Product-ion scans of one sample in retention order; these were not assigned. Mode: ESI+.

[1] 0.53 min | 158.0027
strong (>30%): 97.008 106.992 125.003
medium (5-30%): 78.998
weak (<5%): 111.969

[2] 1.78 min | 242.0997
strong (>30%): 242.099
weak (<5%): 124.076 150.091 164.107 178.086 182.081 182.117 224.091 224.128 224.164

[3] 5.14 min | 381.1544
strong (>30%): 215.106 229.122 243.101 257.117 285.112 303.124 317.140 321.139 349.138 363.145

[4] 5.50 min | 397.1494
strong (>30%): 213.092 215.107 231.101 241.086 259.096 273.113 301.108 319.119 365.125 397.146

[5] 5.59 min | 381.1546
strong (>30%): 201.091 215.107 243.101 257.117 285.113 303.124 317.139 349.136 363.143 381.159

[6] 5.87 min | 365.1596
strong (>30%): 171.117 199.112 227.107 241.122 269.117 287.128 301.144 319.154 333.138 347.150

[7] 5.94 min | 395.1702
strong (>30%): 215.106 229.122 257.118 271.133 299.129 317.140 331.155 345.135 363.151 377.161

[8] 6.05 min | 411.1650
strong (>30%): 213.091 227.107 245.117 255.103 273.113 287.129 301.108 315.124 333.135 411.170

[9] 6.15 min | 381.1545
strong (>30%): 201.091 215.107 229.122 243.102 257.118 271.097 275.128 303.123 349.131 381.150

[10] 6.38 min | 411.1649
strong (>30%): 213.091 227.106 245.117 255.102 273.112 287.128 301.107 315.123 319.118 333.134

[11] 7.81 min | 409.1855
strong (>30%): 229.122 253.122 257.117 271.133 299.128 313.144 317.139 331.154 359.149 377.160

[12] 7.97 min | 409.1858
strong (>30%): 229.122 239.107 257.117 271.133 299.128 317.139 331.154 359.148 377.160 409.191

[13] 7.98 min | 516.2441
strong (>30%): 301.108 315.123 329.139 375.145 389.162 407.179 421.138 435.172 449.189 467.203

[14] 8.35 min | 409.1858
strong (>30%): 229.122 239.107 243.138 257.117 271.133 299.128 317.139 331.154 377.160 409.190

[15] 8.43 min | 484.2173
strong (>30%): 269.117 315.123 329.138 357.132 357.171 375.143 389.157 407.168 417.144 435.158

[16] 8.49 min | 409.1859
strong (>30%): 211.112 215.107 229.122 257.118 271.133 299.129 317.139 331.155 377.158 409.192

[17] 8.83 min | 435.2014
strong (>30%): 237.129 241.123 269.117 283.133 297.149 325.143 343.155 357.170 385.163 403.176

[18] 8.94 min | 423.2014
strong (>30%): 215.107 225.127 253.123 271.133 285.149 299.128 313.144 331.154 345.170 391.176

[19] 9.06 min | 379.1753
strong (>30%): 199.112 227.107 241.123 259.133 269.118 287.128 301.144 301.180 319.154 379.173

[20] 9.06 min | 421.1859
strong (>30%): 223.112 241.123 255.139 269.117 283.133 301.143 311.128 329.138 389.158 421.183

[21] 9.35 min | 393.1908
strong (>30%): 213.127 241.122 255.138 273.149 283.133 301.144 315.159 333.170 361.164 393.195

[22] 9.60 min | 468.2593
strong (>30%): 184.073 299.165 341.175 359.148 359.186 373.204 387.184 401.200 419.167 419.216

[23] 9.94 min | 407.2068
strong (>30%): 237.128 241.122 255.138 269.154 283.133 297.148 315.159 329.175 347.186 375.177

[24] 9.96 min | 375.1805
strong (>30%): 237.128 241.122 255.138 269.154 283.133 283.169 297.149 315.159 343.191 375.178

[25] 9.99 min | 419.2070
strong (>30%): 225.128 327.159 419.204
medium (5-30%): 119.086 267.138 281.154 285.149 309.149 341.174 387.176

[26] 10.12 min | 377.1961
strong (>30%): 197.133 225.128 239.143 243.138 257.154 267.138 285.149 299.165 345.169 377.194

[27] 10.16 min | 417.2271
strong (>30%): 159.117 187.112 283.169 311.165 325.181 339.196 353.174 357.207 367.190 385.202

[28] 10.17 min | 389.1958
strong (>30%): 119.086 209.132 237.128 255.137 269.154 279.138 297.148 329.175 357.170 389.191

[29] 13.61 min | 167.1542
strong (>30%): 84.960 167.154
medium (5-30%): 102.971 120.981 143.997

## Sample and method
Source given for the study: environmental samples
Mass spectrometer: Q Exactive
Preparation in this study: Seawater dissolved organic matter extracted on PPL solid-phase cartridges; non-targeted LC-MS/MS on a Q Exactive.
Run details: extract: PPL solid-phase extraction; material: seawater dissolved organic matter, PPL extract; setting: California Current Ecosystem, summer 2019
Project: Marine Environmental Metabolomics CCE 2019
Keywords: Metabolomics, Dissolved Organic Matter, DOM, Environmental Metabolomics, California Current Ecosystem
